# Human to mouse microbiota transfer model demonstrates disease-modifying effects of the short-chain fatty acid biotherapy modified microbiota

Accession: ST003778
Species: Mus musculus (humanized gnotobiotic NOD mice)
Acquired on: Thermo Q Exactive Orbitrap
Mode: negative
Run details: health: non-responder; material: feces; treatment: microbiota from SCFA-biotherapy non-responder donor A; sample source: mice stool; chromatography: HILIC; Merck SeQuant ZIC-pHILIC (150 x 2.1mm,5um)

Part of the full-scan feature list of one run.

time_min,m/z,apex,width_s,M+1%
10.35,227.0124,6.3e5,28,-
10.35,225.0380,4.3e5,7,-
10.35,369.1420,3.7e5,24,-
10.35,214.0177,3.4e5,14,-
10.37,284.0438,8.6e5,24,-
10.37,334.1140,6.6e5,45,-
10.37,273.0970,6.6e5,44,-
10.37,108.0503,3.6e5,22,-
10.37,397.1325,2.7e5,18,-
10.39,245.0302,1.6e6,16,-
10.39,289.1650,5.6e5,17,-
10.39,210.0879,3.8e5,20,-
10.39,225.1240,3.5e5,14,-
10.39,144.0664,3.2e5,24,-
10.40,262.0715,6.1e5,20,-
10.40,215.0755,4.9e5,15,-
10.40,253.1306,4.3e5,14,-
10.40,251.0226,4.2e5,28,-
10.40,440.0859,3.3e5,7,-
10.42,267.0976,3.8e5,28,-
10.42,273.0814,3.2e5,14,-
10.42,344.1342,3.0e5,28,-
10.43,173.0565,2.8e6,24,-
10.43,263.0770,1.5e6,143,-
10.43,320.0772,1.2e6,20,-
10.43,277.0386,8.0e5,15,-
10.43,321.1084,6.9e5,16,-
10.43,153.0302,4.6e5,15,-
10.43,217.0824,4.1e5,66,-
10.43,427.1276,4.0e5,26,-
10.43,246.9889,3.2e5,12,-
10.43,291.0175,3.0e5,17,-
10.45,91.0399,2.8e6,15,-
10.45,263.0226,7.1e5,15,-
10.45,297.0609,3.8e5,29,-
10.45,253.0921,3.1e5,15,-
10.45,405.1390,2.9e5,15,-
10.45,364.1265,2.9e5,15,-
10.46,307.0492,5.0e5,15,-
10.46,159.5350,4.4e5,20,-
10.46,327.0930,3.7e5,16,-
10.46,112.0401,3.5e5,49,-
10.46,309.0595,3.3e5,8,-
10.48,127.0398,1.0e6,44,-
10.48,152.0355,1.0e6,16,-
10.48,243.0174,7.3e5,32,-
10.48,191.0197,5.6e5,17,-
10.48,327.1309,5.2e5,15,-
10.48,250.0718,5.2e5,21,-
10.48,391.1222,4.0e5,34,-
10.48,346.1137,3.8e5,70,-
10.48,440.1422,3.2e5,12,-
10.48,274.0467,3.1e5,14,-
10.48,464.1333,2.8e5,12,-
10.48,157.0139,2.7e5,10,-
10.49,396.1882,2.2e6,18,19
10.49,227.0029,2.1e6,34,-
10.49,131.0904,1.7e6,14,-
10.49,478.1121,9.4e5,15,-
10.49,155.0347,8.4e5,24,-
10.49,230.1139,6.8e5,20,-
10.49,87.0086,6.8e5,12,-
10.49,292.0817,5.1e5,39,-
10.49,186.0405,4.6e5,25,-
10.49,287.1012,4.2e5,14,-
10.49,224.9838,3.9e5,10,-
10.49,453.1513,3.1e5,12,-
10.49,194.0456,2.9e5,15,-
10.49,189.0878,2.7e5,9,-
10.51,213.0766,7.1e5,35,-
10.51,279.0972,6.4e5,21,-
10.51,345.0798,5.5e5,20,-
10.51,258.1455,3.1e5,16,-
10.52,308.0805,1.6e6,42,-
10.52,245.0776,7.9e5,20,-
10.52,368.1459,7.6e5,19,-
10.52,180.0442,6.7e5,20,-
10.52,141.0555,5.9e5,18,-
10.52,430.1341,3.3e5,29,-
10.54,283.0939,2.7e6,19,13
10.54,204.0510,1.1e6,22,-
10.54,229.1081,6.0e5,14,-
10.54,406.1332,3.6e5,37,-
10.54,318.1184,3.3e5,18,-
10.55,364.1504,2.8e6,16,20
10.55,362.1167,7.1e5,16,-
10.55,224.0546,4.6e5,32,-
10.55,162.0487,4.4e5,37,-
10.55,315.0940,4.3e5,13,-
10.55,103.0399,3.3e5,28,-
10.55,216.0594,3.1e5,24,-
10.55,303.1443,3.0e5,13,-
10.57,147.0296,1.7e6,16,-
10.57,201.0514,1.4e6,15,-
10.57,455.1766,4.5e5,13,-
10.57,249.0872,3.8e5,26,-
10.58,114.0194,1.8e6,15,-
10.58,370.0593,1.0e6,16,-
10.58,207.9918,5.4e5,14,-
10.58,248.0171,5.0e5,14,-
